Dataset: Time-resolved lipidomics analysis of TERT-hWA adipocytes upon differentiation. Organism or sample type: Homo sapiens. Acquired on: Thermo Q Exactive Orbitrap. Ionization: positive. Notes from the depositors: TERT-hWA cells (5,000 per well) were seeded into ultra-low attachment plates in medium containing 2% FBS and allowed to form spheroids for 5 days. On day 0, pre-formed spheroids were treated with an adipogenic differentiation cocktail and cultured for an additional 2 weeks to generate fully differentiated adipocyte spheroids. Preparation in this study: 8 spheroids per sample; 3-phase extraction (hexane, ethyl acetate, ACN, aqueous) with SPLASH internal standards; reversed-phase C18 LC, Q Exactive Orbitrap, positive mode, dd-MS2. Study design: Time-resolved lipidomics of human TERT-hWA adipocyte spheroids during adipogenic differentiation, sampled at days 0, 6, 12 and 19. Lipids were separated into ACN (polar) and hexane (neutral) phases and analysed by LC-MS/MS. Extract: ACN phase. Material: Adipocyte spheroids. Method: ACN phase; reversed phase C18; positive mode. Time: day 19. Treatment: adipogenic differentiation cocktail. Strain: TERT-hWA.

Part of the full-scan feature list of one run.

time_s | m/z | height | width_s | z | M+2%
1487 | 402.3583 | 5.1e4 | 244 | - | -
1487 | 291.1937 | 4.8e4 | 61 | - | -
1487 | 408.3329 | 4.4e4 | 24 | - | -
1487 | 385.2928 | 4.4e4 | 50 | - | -
1489 | 355.1732 | 5.5e4 | 24 | - | -
1489 | 478.9275 | 4.6e4 | 37 | - | -
1492 | 328.2485 | 5.8e4 | 266 | - | -
1492 | 286.2745 | 4.7e4 | 29 | - | -
1497 | 563.3710 | 6.5e4 | 35 | - | -
1497 | 344.0352 | 4.9e4 | 109 | - | -
1500 | 604.7911 | 5.0e4 | 29 | - | -
1503 | 628.1941 | 5.6e4 | 74 | - | -
1503 | 330.2643 | 5.4e4 | 37 | - | -
1505 | 291.1570 | 5.5e4 | 74 | - | -
1505 | 309.2840 | 5.2e4 | 13 | - | -
1505 | 344.2067 | 4.2e4 | 27 | - | -
1508 | 272.2589 | 5.5e4 | 45 | - | -
1508 | 381.3413 | 5.3e4 | 56 | - | -
1508 | 283.1755 | 4.9e4 | 42 | - | -
1508 | 367.2103 | 4.7e4 | 21 | - | -
1511 | 463.1316 | 5.5e4 | 103 | - | -
1511 | 357.2040 | 5.4e4 | 80 | - | -
1511 | 427.2464 | 5.3e4 | 21 | - | -
1511 | 555.1775 | 4.9e4 | 37 | - | -
1511 | 338.3421 | 4.2e4 | 19 | - | -
1513 | 355.2819 | 7.2e4 | 699 | - | -
1513 | 536.8035 | 6.2e4 | 372 | - | -
1513 | 253.1051 | 5.9e4 | 50 | - | -
1513 | 334.3318 | 5.4e4 | 35 | - | -
1513 | 538.8006 | 5.3e4 | 37 | - | -
1513 | 257.2115 | 4.9e4 | 50 | - | -
1513 | 339.1784 | 4.9e4 | 42 | - | -
1519 | 613.1838 | 6.5e4 | 53 | - | -
1519 | 638.6567 | 5.1e4 | 42 | - | -
1519 | 478.9273 | 4.8e4 | 16 | - | -
1521 | 317.3055 | 9.5e4 | 682 | - | -
1521 | 833.2432 | 4.7e4 | 19 | - | -
1524 | 309.2839 | 5.2e4 | 48 | - | -
1524 | 300.1138 | 4.5e4 | 40 | - | -
1527 | 377.2691 | 5.9e4 | 133 | - | -
1527 | 344.0351 | 5.3e4 | 21 | - | -
1529 | 385.2355 | 1.0e5 | 900 | - | -
1529 | 297.2792 | 4.9e4 | 19 | - | -
1529 | 300.2540 | 4.4e4 | 42 | - | -
1535 | 429.3195 | 6.5e4 | 66 | - | -
1535 | 268.1993 | 5.0e4 | 50 | - | -
1535 | 353.2301 | 4.7e4 | 77 | - | -
1535 | 389.1127 | 4.4e4 | 16 | - | -
1540 | 268.2123 | 1.1e5 | 1076 | - | -
1540 | 274.1715 | 5.6e4 | 79 | - | -
1540 | 273.1391 | 5.4e4 | 29 | - | -
1540 | 271.0333 | 5.2e4 | 32 | - | -
1540 | 585.4774 | 4.9e4 | 74 | - | -
1540 | 334.2953 | 4.6e4 | 32 | - | -
1540 | 371.8851 | 4.2e4 | 21 | - | -
1543 | 495.8346 | 6.9e4 | 143 | - | -
1543 | 310.2005 | 5.6e4 | 40 | - | -
1543 | 322.2957 | 5.3e4 | 50 | - | -
1543 | 385.2926 | 4.9e4 | 45 | - | -
1543 | 405.2641 | 4.7e4 | 50 | - | -
1545 | 371.1015 | 6.0e4 | 188 | - | -
1548 | 439.8726 | 5.9e4 | 40 | - | -
1548 | 312.3629 | 5.3e4 | 85 | - | -
1548 | 276.1447 | 5.2e4 | 34 | - | -
1548 | 964.7864 | 5.2e4 | 21 | - | -
1548 | 286.1653 | 5.0e4 | 11 | - | -
1548 | 258.2068 | 4.8e4 | 56 | - | -
1548 | 310.9135 | 4.6e4 | 13 | - | -
1550 | 672.5264 | 5.6e4 | 64 | - | -
1550 | 346.0322 | 5.5e4 | 156 | - | -
1550 | 301.9885 | 5.2e4 | 58 | - | -
1553 | 462.1473 | 7.6e4 | 172 | - | -
1553 | 311.2947 | 5.2e4 | 24 | - | -
1553 | 307.1520 | 5.0e4 | 19 | - | -
1556 | 328.2486 | 5.2e4 | 32 | - | -
1561 | 297.2792 | 6.0e4 | 19 | - | -
1561 | 378.3216 | 4.9e4 | 19 | - | -
1561 | 273.1392 | 4.9e4 | 26 | - | -
1561 | 295.9428 | 4.8e4 | 24 | - | -
1564 | 538.8007 | 5.7e4 | 37 | - | -
1564 | 272.2588 | 4.9e4 | 19 | - | -
1564 | 402.3583 | 4.8e4 | 29 | - | -
1564 | 365.1938 | 4.7e4 | 58 | - | -
1566 | 787.8418 | 6.0e4 | 13 | - | -
1566 | 601.4723 | 5.3e4 | 119 | - | -
1566 | 659.5143 | 4.6e4 | 56 | - | -
1569 | 334.8376 | 4.2e4 | 19 | - | -
1572 | 286.2745 | 4.9e4 | 24 | - | -
1572 | 304.2125 | 4.7e4 | 21 | - | -
1572 | 329.2305 | 4.7e4 | 29 | - | -
1574 | 341.2673 | 5.5e4 | 40 | - | -
1574 | 257.1748 | 5.0e4 | 77 | - | -
1577 | 300.1811 | 6.4e4 | 981 | - | -
1577 | 613.1836 | 5.5e4 | 34 | - | -
1577 | 334.3318 | 5.3e4 | 21 | - | -
1577 | 389.1125 | 5.2e4 | 19 | - | -
1577 | 292.1758 | 5.0e4 | 29 | - | -
1577 | 257.2114 | 4.4e4 | 21 | - | -
1580 | 455.3141 | 7.4e4 | 510 | - | -
1580 | 680.8674 | 6.1e4 | 138 | - | -
1580 | 752.7919 | 4.7e4 | 26 | - | -
1582 | 555.4666 | 5.8e4 | 66 | - | -
1582 | 305.1722 | 5.7e4 | 159 | - | -
1582 | 604.7911 | 4.6e4 | 26 | - | -
1585 | 351.1783 | 6.5e4 | 159 | - | -
1585 | 631.8094 | 4.9e4 | 24 | - | -
1585 | 477.9059 | 4.2e4 | 13 | - | -
1588 | 267.2687 | 5.0e4 | 42 | - | -
1590 | 353.2304 | 6.0e4 | 26 | - | -
1590 | 738.8253 | 5.4e4 | 29 | - | -
1593 | 310.2006 | 5.2e4 | 29 | - | -
1593 | 286.1653 | 5.0e4 | 19 | - | -
1593 | 300.1140 | 4.6e4 | 19 | - | -
1596 | 309.2839 | 7.3e4 | 103 | - | -
1596 | 367.2104 | 5.2e4 | 69 | - | -
1596 | 456.2302 | 5.0e4 | 19 | - | -
1598 | 280.1756 | 4.3e4 | 21 | - | -
1601 | 341.9301 | 5.8e4 | 119 | - | -
1601 | 297.2058 | 4.6e4 | 21 | - | -
1603 | 283.1756 | 8.5e4 | 177 | - | -
1603 | 594.6027 | 6.2e4 | 90 | - | -
1606 | 258.1705 | 7.4e4 | 435 | - | -
1606 | 319.2846 | 6.0e4 | 140 | - | -
1606 | 322.2956 | 5.5e4 | 101 | - | -
1606 | 276.2620 | 5.1e4 | 24 | - | -
1609 | 377.3269 | 8.3e4 | 881 | - | -
1609 | 387.1361 | 6.4e4 | 79 | - | -
1609 | 439.2316 | 5.1e4 | 32 | - | -
1611 | 314.2694 | 1.7e5 | 1084 | - | -
1611 | 321.2407 | 8.4e4 | 674 | - | -
1611 | 405.2640 | 6.0e4 | 77 | - | -
1611 | 261.1314 | 5.3e4 | 29 | - | -
1611 | 257.2114 | 5.3e4 | 19 | - | -
1611 | 688.2016 | 5.0e4 | 58 | - | -
1611 | 263.1635 | 4.7e4 | 32 | - | -
1611 | 307.3042 | 4.4e4 | 21 | - | -
1611 | 277.9107 | 4.3e4 | 16 | - | -
1614 | 665.4615 | 6.9e4 | 405 | - | -
1614 | 774.2743 | 6.3e4 | 138 | - | -
1614 | 305.2455 | 5.8e4 | 74 | - | -
1617 | 433.3319 | 1.2e5 | 443 | - | -
1617 | 269.1750 | 1.2e5 | 759 | - | -
1617 | 272.2225 | 6.5e4 | 241 | - | -
1617 | 330.2641 | 5.1e4 | 24 | - | -
1619 | 478.1790 | 9.8e4 | 778 | - | -
1619 | 448.3511 | 8.2e4 | 358 | - | -
1619 | 271.2272 | 7.2e4 | 1092 | - | -
1619 | 334.8374 | 5.9e4 | 119 | - | -
1619 | 307.1894 | 5.3e4 | 27 | - | -
1622 | 329.1576 | 1.5e5 | 823 | - | -
1622 | 352.2340 | 6.4e4 | 87 | - | -
1622 | 353.1941 | 5.7e4 | 154 | - | -
1622 | 538.8007 | 5.7e4 | 34 | - | -
1622 | 409.9183 | 5.6e4 | 21 | - | -
1622 | 256.1627 | 5.1e4 | 16 | - | -
1622 | 258.2068 | 4.7e4 | 27 | - | -
1625 | 344.2281 | 1.2e5 | 1092 | - | -
1625 | 389.3466 | 8.6e4 | 453 | - | -
1625 | 538.1644 | 7.3e4 | 501 | - | -
1625 | 268.1993 | 6.3e4 | 117 | - | -
1625 | 328.2487 | 5.1e4 | 29 | - | -
1625 | 524.3961 | 4.9e4 | 37 | - | -
1625 | 286.1655 | 4.7e4 | 27 | - | -
1627 | 278.1318 | 8.4e4 | 756 | - | -
1627 | 339.1785 | 5.6e4 | 117 | - | -
1627 | 278.1603 | 5.0e4 | 87 | - | -
1627 | 338.3421 | 4.8e4 | 19 | - | -
1630 | 251.2007 | 1.3e5 | 732 | - | -
1630 | 300.2170 | 5.4e4 | 114 | - | -
1630 | 253.1207 | 4.9e4 | 32 | - | -
1633 | 253.2165 | 8.6e4 | 810 | - | -
1633 | 285.2428 | 7.8e4 | 596 | - | -
1633 | 348.2022 | 7.4e4 | 477 | - | -
1633 | 613.1842 | 7.3e4 | 98 | - | -
1633 | 322.8688 | 7.0e4 | 106 | - | -
1633 | 286.2744 | 5.0e4 | 19 | - | -
1635 | 764.5754 | 1.8e5 | 498 | - | -
1635 | 646.4602 | 6.9e4 | 154 | - | -
1635 | 289.1778 | 5.8e4 | 138 | - | -
1635 | 279.1944 | 5.7e4 | 180 | - | -
1635 | 311.2947 | 5.2e4 | 16 | - | -
1635 | 334.2953 | 5.2e4 | 61 | - | -
1635 | 301.9884 | 5.0e4 | 24 | - | -
1635 | 659.5140 | 4.4e4 | 24 | - | -
1638 | 314.1964 | 1.4e5 | 780 | - | -
1638 | 427.8473 | 8.3e4 | 647 | - | -
1638 | 316.1755 | 8.2e4 | 596 | - | -
1638 | 330.1702 | 8.1e4 | 623 | - | -
1638 | 265.1051 | 6.7e4 | 294 | - | -
1638 | 391.2583 | 6.2e4 | 464 | - | -
1638 | 601.4724 | 5.9e4 | 24 | - | -
1638 | 343.2114 | 4.9e4 | 19 | - | -
1641 | 260.1941 | 9.2e4 | 559 | - | -
1641 | 359.8594 | 6.9e4 | 344 | - | -
1641 | 272.2588 | 5.7e4 | 53 | - | -
1641 | 360.2016 | 4.9e4 | 19 | - | -
1643 | 356.2796 | 1.4e5 | 690 | - | -
1643 | 765.5789 | 1.0e5 | 405 | - | -
1643 | 379.2532 | 7.4e4 | 570 | - | -
1643 | 332.8402 | 6.5e4 | 98 | - | -
